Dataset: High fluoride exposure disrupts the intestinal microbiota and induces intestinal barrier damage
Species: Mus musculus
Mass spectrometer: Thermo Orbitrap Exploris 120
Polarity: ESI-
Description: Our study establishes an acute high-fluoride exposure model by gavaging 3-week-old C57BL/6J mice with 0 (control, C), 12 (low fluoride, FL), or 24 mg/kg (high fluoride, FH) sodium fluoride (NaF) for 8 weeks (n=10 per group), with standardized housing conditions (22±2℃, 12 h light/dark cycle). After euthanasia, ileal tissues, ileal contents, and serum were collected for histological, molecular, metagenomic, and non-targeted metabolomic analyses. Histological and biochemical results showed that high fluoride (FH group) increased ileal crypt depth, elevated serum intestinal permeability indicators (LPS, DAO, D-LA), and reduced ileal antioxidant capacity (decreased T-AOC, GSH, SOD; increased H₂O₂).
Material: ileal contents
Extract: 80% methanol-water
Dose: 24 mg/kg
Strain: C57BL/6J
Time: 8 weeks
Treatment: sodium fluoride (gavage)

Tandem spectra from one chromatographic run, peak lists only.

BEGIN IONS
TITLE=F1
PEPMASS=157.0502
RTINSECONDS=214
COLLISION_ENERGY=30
113.0605 100
157.0502 23
END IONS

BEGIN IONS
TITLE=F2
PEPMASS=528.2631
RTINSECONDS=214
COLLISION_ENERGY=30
80.9649 1
279.0992 1
327.1347 1
344.9850 1
446.2072 1
528.2625 100
END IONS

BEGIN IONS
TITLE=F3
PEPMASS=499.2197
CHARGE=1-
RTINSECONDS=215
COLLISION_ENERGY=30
61.9882 100
113.0242 4
323.0413 5
378.1585 4
412.1442 6
END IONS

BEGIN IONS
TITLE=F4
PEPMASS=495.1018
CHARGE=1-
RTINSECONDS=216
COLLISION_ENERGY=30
80.9649 3
113.0243 3
128.0352 4
143.0459 12
160.0068 6
177.0331 3
193.0348 2
210.0880 2
227.0668 4
239.0671 5
252.0991 3
295.0968 45
296.0882 22
314.0986 18
325.1074 20
330.0735 4
339.0863 100
340.0897 3
348.0860 44
369.0970 35
381.0967 3
415.1471 3
459.1299 4
END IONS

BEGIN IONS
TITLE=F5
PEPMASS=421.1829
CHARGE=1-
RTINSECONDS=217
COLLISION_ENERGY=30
80.9648 5
128.0352 3
255.0878 3
269.1490 5
311.1972 6
312.2028 4
315.1363 6
315.1745 14
357.1842 100
379.1709 2
406.1591 11
421.1808 31
END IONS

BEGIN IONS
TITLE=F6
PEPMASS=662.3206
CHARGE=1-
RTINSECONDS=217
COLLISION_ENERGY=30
80.9650 1
152.9957 1
253.0500 22
662.3185 100
END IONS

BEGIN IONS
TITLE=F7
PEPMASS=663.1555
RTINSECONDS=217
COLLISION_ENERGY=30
80.9652 4
253.0501 100
254.0542 3
END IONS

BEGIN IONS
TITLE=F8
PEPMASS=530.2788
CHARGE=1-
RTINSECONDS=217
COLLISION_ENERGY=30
58.9208 4
387.1654 1
530.2762 100
END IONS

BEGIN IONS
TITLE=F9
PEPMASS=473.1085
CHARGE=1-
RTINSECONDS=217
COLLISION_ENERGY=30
167.0346 3
269.0447 100
END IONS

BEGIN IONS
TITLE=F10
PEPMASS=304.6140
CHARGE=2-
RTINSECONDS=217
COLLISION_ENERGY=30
66.5694 1
79.9573 3
80.9650 5
96.9599 21
130.8033 1
174.0171 1
201.1123 2
209.1173 1
223.1344 1
225.1135 4
225.1485 1
227.1302 1
227.3009 1
304.6135 100
354.1367 1
432.6779 1
510.2519 1
511.2530 4
512.2621 4
513.2698 1
528.2608 1
END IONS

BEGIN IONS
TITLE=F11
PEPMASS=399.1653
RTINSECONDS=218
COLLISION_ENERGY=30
58.9563 4
59.0137 22
71.0137 14
72.9931 27
73.0296 5
75.0085 24
79.9575 5
80.9652 13
85.0295 21
87.0088 7
89.0244 25
96.9596 5
101.0246 13
103.0038 24
113.0243 66
114.0560 27
131.0347 22
133.0133 5
153.0186 5
154.8859 5
175.0246 14
193.0349 100
205.1243 10
214.7811 5
242.1404 4
270.1460 7
312.7754 4
381.1553 6
END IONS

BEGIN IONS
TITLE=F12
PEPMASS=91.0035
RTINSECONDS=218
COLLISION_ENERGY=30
44.9981 100
END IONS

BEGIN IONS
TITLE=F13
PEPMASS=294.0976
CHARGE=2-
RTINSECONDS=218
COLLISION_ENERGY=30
79.9573 25
80.9651 60
82.0304 2
85.0294 6
96.9599 2
100.0402 9
101.0245 6
128.0353 2
129.0191 100
147.0450 3
164.0713 77
227.3118 3
232.0963 4
250.1081 4
253.6144 27
276.0875 41
294.0982 30
408.1789 4
492.2390 3
506.2196 4
508.2364 61
509.2437 7
END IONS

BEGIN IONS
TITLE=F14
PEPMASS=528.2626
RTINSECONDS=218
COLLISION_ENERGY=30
114.0558 1
528.2611 100
END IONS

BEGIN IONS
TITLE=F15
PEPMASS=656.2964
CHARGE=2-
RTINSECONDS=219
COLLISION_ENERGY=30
159.0295 3
161.0452 12
179.0557 4
221.0663 5
263.0764 3
552.2665 31
552.7678 16
633.2928 37
633.7944 22
925.4769 3
973.4989 15
974.5012 6
1087.5287 9
1088.5330 4
1105.5406 100
1106.5431 53
1107.5450 5
1267.5939 14
1268.5947 8
END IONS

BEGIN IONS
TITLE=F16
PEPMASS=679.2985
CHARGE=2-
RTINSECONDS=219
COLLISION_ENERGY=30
148.3398 5
161.0457 18
179.0563 4
227.3105 4
317.1144 14
335.1236 34
552.2654 52
552.7697 24
633.2928 98
633.7960 69
634.2991 7
649.1620 9
973.4890 9
1087.5278 12
1105.5420 100
1106.5389 57
1212.6099 5
1241.6831 6
1267.5948 12
1268.6000 20
1269.5845 6
END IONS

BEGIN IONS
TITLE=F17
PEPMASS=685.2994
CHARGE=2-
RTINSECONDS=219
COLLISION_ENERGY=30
143.0351 6
161.0451 4
173.0442 3
179.0553 4
221.0666 11
263.0747 4
461.1264 4
494.2444 20
494.7465 10
495.2445 3
559.7573 6
560.2640 100
560.7655 57
561.2645 5
593.7737 4
632.2880 17
632.7878 10
641.2885 81
641.7908 51
941.4736 3
971.4778 4
988.4758 8
989.4893 37
990.5029 19
1103.5188 19
1104.5284 10
1120.5288 4
1121.5374 28
1122.5393 12
1163.5327 4
1265.5732 25
1266.5822 21
1325.5984 27
1326.5854 14
END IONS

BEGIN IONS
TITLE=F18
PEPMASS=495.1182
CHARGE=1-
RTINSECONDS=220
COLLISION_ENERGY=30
113.0242 3
116.0350 2
128.0356 12
143.0461 27
153.0671 4
160.0068 22
170.0465 4
177.0337 7
188.0563 4
197.0572 2
210.0875 6
213.0882 2
227.0666 9
239.0675 14
252.0987 7
270.1082 2
278.0803 2
296.0884 53
297.0916 2
314.0989 42
320.1506 2
330.0750 13
348.0858 100
349.0888 4
416.1364 4
END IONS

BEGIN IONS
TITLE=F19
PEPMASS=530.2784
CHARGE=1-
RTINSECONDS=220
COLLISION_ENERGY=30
59.0324 100
80.9650 46
95.0939 28
113.0244 33
126.1548 35
243.0741 29
341.1025 31
353.1043 56
389.1791 96
431.1902 56
510.2422 33
END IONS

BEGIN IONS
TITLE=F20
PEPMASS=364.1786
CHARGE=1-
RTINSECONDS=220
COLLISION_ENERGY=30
79.9572 1
80.9651 1
285.1238 2
364.1784 100
END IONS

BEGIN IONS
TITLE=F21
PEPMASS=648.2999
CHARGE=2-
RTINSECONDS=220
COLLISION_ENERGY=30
159.0296 2
161.0451 12
190.0513 3
412.1502 2
413.1559 2
544.2690 27
544.7708 13
625.2952 30
625.7966 19
626.3005 2
648.3080 6
925.4759 2
957.5054 13
958.5092 6
1071.5381 8
1072.5317 5
1089.5454 100
1090.5479 52
1091.5516 5
1251.5984 15
1252.6038 10
END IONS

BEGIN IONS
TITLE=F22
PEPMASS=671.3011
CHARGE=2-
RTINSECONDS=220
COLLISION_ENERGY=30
142.4997 2
161.0454 14
193.0354 7
297.9038 2
369.9515 2
451.2669 2
544.2697 32
544.7709 23
581.2142 3
583.1891 2
619.0786 3
625.1927 3
625.2967 77
625.7966 49
626.2991 8
957.5045 8
1038.5951 3
1071.5345 10
1072.5370 3
1089.2357 3
1089.3212 2
1089.5452 100
1089.8523 4
1090.5469 48
1091.5371 5
1251.5979 20
1252.5988 10
END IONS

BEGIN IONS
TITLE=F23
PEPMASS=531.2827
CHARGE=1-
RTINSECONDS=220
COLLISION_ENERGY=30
58.9208 1
59.0322 3
531.2767 100
END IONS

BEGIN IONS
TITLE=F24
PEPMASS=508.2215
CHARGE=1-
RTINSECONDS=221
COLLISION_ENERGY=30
79.9573 1
80.9653 1
167.0357 1
261.1026 1
328.1582 4
330.1738 5
508.2206 100
END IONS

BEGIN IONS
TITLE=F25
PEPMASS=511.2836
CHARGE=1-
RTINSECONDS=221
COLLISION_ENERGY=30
80.9651 1
120.0132 1
152.9966 1
206.0464 1
290.1836 1
431.1016 1
511.2846 100
END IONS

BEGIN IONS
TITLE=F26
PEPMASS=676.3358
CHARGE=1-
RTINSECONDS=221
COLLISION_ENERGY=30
167.0345 2
168.0381 1
584.1830 2
676.3336 100
END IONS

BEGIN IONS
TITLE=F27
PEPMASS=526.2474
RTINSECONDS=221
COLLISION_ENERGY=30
113.0242 2
124.0065 2
152.9954 3
153.9991 1
175.0245 1
193.0357 1
253.0496 1
269.0452 1
270.0479 1
285.1126 1
351.0006 1
351.0539 8
438.2726 1
439.2748 1
446.0775 1
447.1244 2
526.2472 100
END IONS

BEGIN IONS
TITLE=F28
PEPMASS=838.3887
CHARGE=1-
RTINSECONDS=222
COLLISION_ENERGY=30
528.2650 1
838.3868 100
END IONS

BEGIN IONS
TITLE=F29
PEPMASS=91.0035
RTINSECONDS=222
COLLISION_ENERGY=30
44.9981 100
END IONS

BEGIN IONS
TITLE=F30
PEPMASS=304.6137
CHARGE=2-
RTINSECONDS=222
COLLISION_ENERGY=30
79.9571 2
80.9650 9
96.9600 4
120.0122 1
223.1336 11
225.1133 1
290.0580 2
304.6135 100
511.2526 1
512.2681 3
513.2687 1
END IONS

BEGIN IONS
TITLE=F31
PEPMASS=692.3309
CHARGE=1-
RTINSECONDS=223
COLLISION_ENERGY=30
76.9272 4
692.3297 100
END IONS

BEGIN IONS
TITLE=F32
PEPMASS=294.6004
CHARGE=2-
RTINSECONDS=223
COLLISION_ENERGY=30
79.9572 30
80.9650 18
96.9600 2
212.1370 3
234.0801 2
237.0548 8
252.0422 100
253.6141 4
267.0638 3
294.5999 15
492.2412 2
508.2365 11
509.2432 15
510.2476 5
END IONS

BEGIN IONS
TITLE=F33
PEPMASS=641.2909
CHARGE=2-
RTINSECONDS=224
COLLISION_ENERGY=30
221.0665 3
486.2451 2
552.2667 100
552.7682 50
553.2686 4
618.2871 4
618.7834 3
973.4986 52
974.5014 23
1105.5382 2
1237.5840 25
1238.5841 14
END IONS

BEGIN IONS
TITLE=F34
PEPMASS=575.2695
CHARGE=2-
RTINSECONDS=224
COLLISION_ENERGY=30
131.0347 4
159.0297 2
161.0451 12
471.2406 23
471.7422 12
552.2667 34
552.7681 19
811.4468 11
812.4487 4
925.4772 7
926.4799 3
943.4875 100
944.4907 45
945.4918 2
1105.5400 21
1106.5427 11
END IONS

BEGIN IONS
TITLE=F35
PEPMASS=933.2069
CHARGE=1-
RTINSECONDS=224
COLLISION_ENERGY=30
253.0499 100
254.0536 3
269.0448 8
295.0606 2
431.0966 3
512.2687 2
END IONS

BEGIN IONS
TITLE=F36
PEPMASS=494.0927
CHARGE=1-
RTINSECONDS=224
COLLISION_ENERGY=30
61.9882 100
80.9651 2
348.0870 3
END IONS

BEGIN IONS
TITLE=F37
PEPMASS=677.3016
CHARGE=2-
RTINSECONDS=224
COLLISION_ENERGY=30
145.5164 4
145.6278 3
161.0452 2
179.0556 4
221.0662 7
263.0768 3
552.2664 9
552.7684 5
633.2925 9
633.7932 5
967.4893 3
973.4980 8
974.5012 3
1087.5273 3
1105.5417 10
1106.5431 5
1205.5964 3
1249.5823 10
1250.5846 7
1267.5886 2
1291.5966 4
1292.6002 2
1309.6024 100
1310.6063 63
1311.6058 5
END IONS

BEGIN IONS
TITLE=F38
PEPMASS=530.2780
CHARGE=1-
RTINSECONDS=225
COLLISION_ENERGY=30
58.9166 1
58.9208 4
530.2766 100
END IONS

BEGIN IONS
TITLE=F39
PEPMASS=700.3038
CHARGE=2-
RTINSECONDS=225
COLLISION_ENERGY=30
145.5160 4
145.6273 3
161.0455 3
179.0551 4
187.0065 3
221.0679 4
227.3125 2
263.0754 2
269.0443 15
512.2674 5
552.2689 22
552.7670 13
624.2895 7
624.7937 4
633.2942 30
633.7957 19
634.2895 3
654.3024 3
654.7994 5
973.5024 12
974.4930 4
1087.5402 4
1105.5431 10
1106.5441 4
1249.5791 11
1250.5729 7
1291.6018 4
1309.6012 100
1310.6079 67
1311.0128 3
1311.5834 9
END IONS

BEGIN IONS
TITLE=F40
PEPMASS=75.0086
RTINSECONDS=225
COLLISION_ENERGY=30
72.9930 1
75.0086 100
END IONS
